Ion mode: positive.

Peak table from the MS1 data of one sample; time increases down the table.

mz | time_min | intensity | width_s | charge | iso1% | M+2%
245.061 | 1.90 | 7.2e3 | 4 | - | - | -
468.068 | 1.90 | 4.1e3 | 5 | - | - | -
254.161 | 1.90 | 3.5e3 | 2 | - | - | -
654.096 | 1.90 | 2.0e4 | 2 | 1 | 21 | -
267.029 | 1.90 | 1.3e4 | 3 | - | - | -
188.068 | 1.90 | 9.9e3 | 2 | - | - | -
692.042 | 1.90 | 5.3e3 | 2 | - | - | -
210.050 | 1.90 | 5.0e3 | 3 | - | - | -
487.040 | 1.90 | 4.6e3 | 3 | - | - | -
391.091 | 1.90 | 4.3e3 | 2 | - | - | -
352.000 | 1.90 | 4.1e3 | 3 | - | - | -
683.122 | 1.90 | 3.6e3 | 2 | - | - | -
369.112 | 1.91 | 2.6e4 | 2 | 1 | 17 | -
120.336 | 1.91 | 2.4e4 | 2 | - | - | -
149.060 | 1.91 | 2.4e4 | 3 | 1 | 10 | -
104.056 | 1.91 | 1.8e4 | 2 | - | - | -
102.046 | 1.91 | 1.5e4 | 2 | - | - | -
91.054 | 1.91 | 1.3e4 | 2 | 1 | 8 | -
333.990 | 1.91 | 1.2e4 | 3 | - | - | -
119.073 | 1.91 | 1.1e4 | 3 | - | - | -
131.049 | 1.91 | 1.0e4 | 1 | - | - | -
204.035 | 1.91 | 8.6e3 | 3 | - | - | -
234.059 | 1.91 | 7.7e3 | 3 | 1 | 24 | -
93.070 | 1.91 | 7.5e3 | 3 | - | - | -
302.000 | 1.91 | 7.4e3 | 3 | - | - | -
247.128 | 1.91 | 6.5e3 | 2 | - | - | -
453.065 | 1.91 | 5.8e3 | 2 | - | - | -
272.021 | 1.91 | 4.6e3 | 3 | - | - | -
117.057 | 1.91 | 3.5e3 | 3 | - | - | -
233.552 | 1.91 | 3.3e3 | 2 | - | - | -
77.039 | 1.91 | 5.8e3 | 3 | - | - | -
550.118 | 1.92 | 1.4e4 | 2 | 1 | 19 | -
439.595 | 1.92 | 1.2e4 | 2 | - | - | -
491.586 | 1.92 | 7.4e3 | 3 | 2 | 41 | -
458.571 | 1.92 | 6.5e3 | 2 | - | - | -
294.539 | 1.92 | 5.9e3 | 2 | - | - | -
447.593 | 1.92 | 5.3e3 | 2 | - | - | -
466.568 | 1.92 | 4.3e3 | 2 | - | - | -
588.064 | 1.92 | 3.7e3 | 2 | - | - | -
510.557 | 1.92 | 5.1e3 | 2 | 2 | 34 | -
266.073 | 1.92 | 3.9e3 | 1 | - | - | -
611.108 | 1.92 | 3.6e3 | 2 | - | - | -
592.607 | 1.92 | 3.2e3 | 3 | - | - | -
573.142 | 1.93 | 2.0e4 | 2 | 1 | 19 | -
314.047 | 1.93 | 9.8e3 | 2 | 2 | 23 | -
476.037 | 1.93 | 7.4e3 | 2 | - | - | -
315.055 | 1.93 | 5.1e3 | 2 | 2 | 26 | -
438.089 | 1.93 | 5.1e3 | 2 | - | - | -
287.076 | 1.93 | 4.4e3 | 2 | - | - | -
499.581 | 1.93 | 3.6e3 | 4 | 2 | 33 | -
428.087 | 1.93 | 3.6e3 | 2 | - | - | -
306.049 | 1.93 | 1.5e4 | 2 | 2 | 21 | -
462.101 | 1.93 | 1.1e4 | 2 | 1 | 16 | -
447.054 | 1.93 | 5.1e3 | 3 | - | - | -
479.287 | 1.93 | 4.5e3 | 2 | - | - | -
600.606 | 1.93 | 3.8e3 | 3 | 2 | 50 | -
367.150 | 1.94 | 2.2e4 | 2 | 1 | 16 | -
617.204 | 1.94 | 1.3e4 | 2 | 1 | 21 | -
298.114 | 1.94 | 1.1e4 | 2 | - | - | -
440.092 | 1.94 | 1.0e4 | 2 | 2 | 32 | -
459.064 | 1.94 | 6.0e3 | 3 | - | - | -
483.271 | 1.94 | 5.3e3 | 2 | 2 | 52 | -
472.279 | 1.94 | 5.1e3 | 3 | 2 | 54 | -
581.094 | 1.94 | 3.4e3 | 3 | 2 | 44 | -
478.575 | 1.95 | 5.8e3 | 2 | - | - | -
448.087 | 1.95 | 4.9e3 | 2 | 2 | 35 | -
467.060 | 1.95 | 4.4e3 | 2 | - | - | -
612.612 | 1.95 | 3.3e3 | 3 | - | - | -
459.598 | 1.96 | 8.0e3 | 2 | - | - | -
401.214 | 1.96 | 5.3e3 | 2 | - | - | -
240.102 | 1.96 | 1.3e4 | 2 | 1 | 16 | -
263.596 | 1.97 | 2.3e4 | 2 | - | - | -
136.062 | 1.97 | 2.1e4 | 3 | - | - | -
342.165 | 1.97 | 4.6e3 | 2 | - | - | -
447.546 | 1.97 | 4.2e3 | 2 | - | - | -
451.602 | 1.97 | 4.0e3 | 2 | - | - | -
856.141 | 1.97 | 3.6e3 | 2 | - | - | -
306.543 | 1.97 | 1.2e4 | 2 | - | - | -
346.964 | 1.97 | 6.3e3 | 2 | 2 | 36 | -
612.078 | 1.97 | 5.8e3 | 3 | - | - | -
347.214 | 1.97 | 5.7e3 | 2 | - | - | -
526.184 | 1.97 | 4.4e3 | 3 | - | - | -
299.082 | 1.97 | 4.2e3 | 2 | 2 | 30 | -
510.215 | 1.97 | 4.1e3 | 3 | - | - | -
462.282 | 1.97 | 3.6e3 | 2 | 3 | 84 | -
282.569 | 1.97 | 3.5e3 | 3 | - | - | -
305.085 | 1.98 | 7.9e3 | 2 | - | - | -
315.547 | 1.98 | 5.9e3 | 2 | - | - | -
552.735 | 1.98 | 3.8e3 | 2 | 2 | 57 | -
590.123 | 1.98 | 1.2e4 | 2 | 1 | 20 | -
452.096 | 1.98 | 6.1e3 | 2 | - | - | -
282.119 | 1.98 | 5.2e3 | 2 | - | - | -
328.695 | 1.98 | 5.1e3 | 2 | 2 | 41 | -
465.705 | 1.98 | 4.9e3 | 2 | 2 | 41 | -
460.092 | 1.98 | 4.6e3 | 2 | 2 | 38 | -
479.068 | 1.98 | 4.1e3 | 3 | 2 | 49 | -
471.070 | 1.98 | 4.0e3 | 3 | - | - | -
314.539 | 1.98 | 3.8e3 | 2 | - | - | -
523.223 | 1.99 | 9.3e3 | 2 | 2 | 48 | -
509.219 | 1.99 | 8.0e3 | 2 | 2 | 50 | -
534.214 | 1.99 | 8.0e3 | 2 | 2 | 54 | -
236.073 | 1.99 | 6.8e3 | 7 | - | - | -
265.080 | 1.99 | 5.5e3 | 3 | - | - | -
487.236 | 1.99 | 4.4e3 | 2 | 2 | 47 | -
498.228 | 1.99 | 3.3e3 | 2 | - | - | -
231.907 | 2.00 | 3.9e3 | 5 | - | - | -
364.876 | 2.01 | 9.8e3 | 2 | 3 | 53 | -
88.953 | 2.02 | 2.1e4 | 1 | - | - | -
198.941 | 2.02 | 1.5e4 | 1 | - | - | -
88.023 | 2.02 | 1.1e4 | 1 | - | - | -
280.098 | 2.02 | 1.1e4 | 1 | - | - | -
318.878 | 2.02 | 9.8e3 | 1 | - | - | -
77.039 | 2.02 | 7.9e3 | 2 | - | - | -
368.847 | 2.02 | 5.7e3 | 3 | - | - | -
100.111 | 2.02 | 4.7e3 | 2 | - | - | -
101.950 | 2.02 | 4.4e3 | 6 | - | - | -
239.969 | 2.02 | 6.8e3 | 3 | - | - | -
381.703 | 2.02 | 5.3e3 | 2 | - | - | -
236.986 | 2.02 | 3.2e3 | 4 | - | - | -
427.224 | 2.04 | 6.3e3 | 2 | 2 | 39 | -
326.145 | 2.04 | 4.1e3 | 2 | - | - | -
204.045 | 2.04 | 3.2e3 | 41 | - | - | -
348.102 | 2.04 | 4.1e3 | 2 | - | - | -
271.916 | 2.04 | 3.4e3 | 2 | - | - | -
255.598 | 2.05 | 7.4e3 | 2 | - | - | -
273.058 | 2.05 | 5.6e3 | 3 | - | - | -
273.061 | 2.06 | 6.0e3 | 2 | - | - | -
137.045 | 2.06 | 4.9e3 | 3 | - | - | -
247.128 | 2.06 | 3.6e3 | 2 | - | - | -
438.738 | 2.06 | 3.3e3 | 2 | - | - | -
257.979 | 2.06 | 1.3e4 | 12 | - | - | -
311.124 | 2.06 | 4.5e3 | 2 | - | - | -
274.965 | 2.07 | 4.9e3 | 23 | - | - | -
236.073 | 2.08 | 5.3e3 | 8 | - | - | -
279.092 | 2.09 | 7.6e3 | 94 | - | - | -
427.141 | 2.09 | 4.3e3 | 2 | - | - | -
172.309 | 2.10 | 1.7e4 | 2 | - | - | -
271.916 | 2.10 | 3.7e3 | 5 | - | - | -
398.141 | 2.10 | 4.4e3 | 2 | - | - | -
396.995 | 2.10 | 3.4e3 | 2 | 2 | 63 | -
397.241 | 2.10 | 3.3e3 | 2 | 2 | 26 | -
220.117 | 2.11 | 1.9e4 | 2 | - | - | -
195.122 | 2.11 | 1.9e4 | 2 | - | - | -
233.077 | 2.11 | 1.2e4 | 2 | - | - | -
217.369 | 2.11 | 8.9e3 | 2 | - | - | -
219.108 | 2.11 | 8.0e3 | 2 | - | - | -
201.130 | 2.11 | 5.1e3 | 2 | - | - | -
271.913 | 2.11 | 3.4e3 | 3 | - | - | -
117.038 | 2.11 | 3.2e3 | 2 | - | - | -
252.071 | 2.13 | 1.2e4 | 3 | 1 | 13 | -
236.986 | 2.14 | 3.2e3 | 3 | - | - | -
409.172 | 2.15 | 5.5e3 | 2 | 2 | 40 | -
247.128 | 2.15 | 1.2e4 | 2 | - | - | -
424.195 | 2.15 | 5.5e3 | 3 | 2 | 49 | -
239.969 | 2.17 | 7.3e3 | 6 | - | - | -
635.802 | 2.17 | 4.0e3 | 3 | 2 | 55 | -
431.532 | 2.17 | 7.7e3 | 2 | 3 | 63 | -
258.130 | 2.17 | 3.3e3 | 2 | - | - | -
118.122 | 2.18 | 7.2e3 | 22 | - | - | -
218.151 | 2.18 | 5.7e3 | 83 | - | - | -
406.233 | 2.18 | 3.8e3 | 2 | 3 | 66 | -
195.963 | 2.18 | 3.5e3 | 9 | - | - | -
408.883 | 2.19 | 5.5e3 | 2 | 3 | 61 | -
282.907 | 2.19 | 3.5e3 | 6 | 1 | 17 | -
207.110 | 2.20 | 1.7e4 | 2 | 1 | 10 | -
236.070 | 2.20 | 5.0e3 | 3 | - | - | -
201.044 | 2.20 | 3.7e3 | 2 | - | - | -
389.240 | 2.20 | 3.6e3 | 2 | - | - | -
185.126 | 2.20 | 3.5e3 | 2 | - | - | -
257.979 | 2.21 | 1.1e4 | 10 | - | - | -
128.019 | 2.21 | 2.1e4 | 104 | - | - | -
202.014 | 2.21 | 7.1e3 | 98 | - | - | -
297.169 | 2.22 | 7.4e3 | 2 | 2 | 29 | -
236.992 | 2.22 | 3.4e3 | 13 | - | - | -
228.100 | 2.23 | 4.7e3 | 2 | 2 | 21 | -
185.022 | 2.23 | 1.4e4 | 83 | - | - | -
365.212 | 2.23 | 9.0e3 | 3 | 2 | 37 | -
485.357 | 2.24 | 9.8e3 | 2 | 1 | 23 | -
272.936 | 2.24 | 7.2e3 | 3 | - | - | -
391.190 | 2.24 | 3.8e3 | 1 | 2 | 45 | -
243.184 | 2.24 | 3.6e3 | 2 | - | - | -
139.018 | 2.25 | 1.4e4 | 115 | - | - | -
231.907 | 2.25 | 4.8e3 | 14 | - | - | -
420.257 | 2.25 | 3.1e3 | 2 | - | - | -
165.046 | 2.26 | 4.8e3 | 143 | - | - | -
380.208 | 2.26 | 3.6e3 | 2 | 2 | 45 | -
236.073 | 2.26 | 5.2e3 | 26 | - | - | -
476.759 | 2.27 | 3.5e3 | 3 | - | - | -
326.096 | 2.28 | 7.1e3 | 2 | - | - | -
279.096 | 2.28 | 6.4e3 | 3 | - | - | -
553.953 | 2.28 | 4.3e3 | 3 | - | - | -
304.115 | 2.28 | 4.0e3 | 2 | - | - | -
142.976 | 2.29 | 1.7e4 | 24 | - | - | -
239.966 | 2.29 | 8.7e3 | 19 | - | - | -
500.924 | 2.29 | 4.2e3 | 3 | 3 | 83 | -
230.141 | 2.29 | 5.2e3 | 3 | - | - | -
231.910 | 2.29 | 4.9e3 | 5 | - | - | -
277.107 | 2.30 | 9.2e3 | 2 | - | - | -
201.109 | 2.30 | 4.9e3 | 2 | - | - | -
360.019 | 2.30 | 3.6e3 | 4 | - | - | -
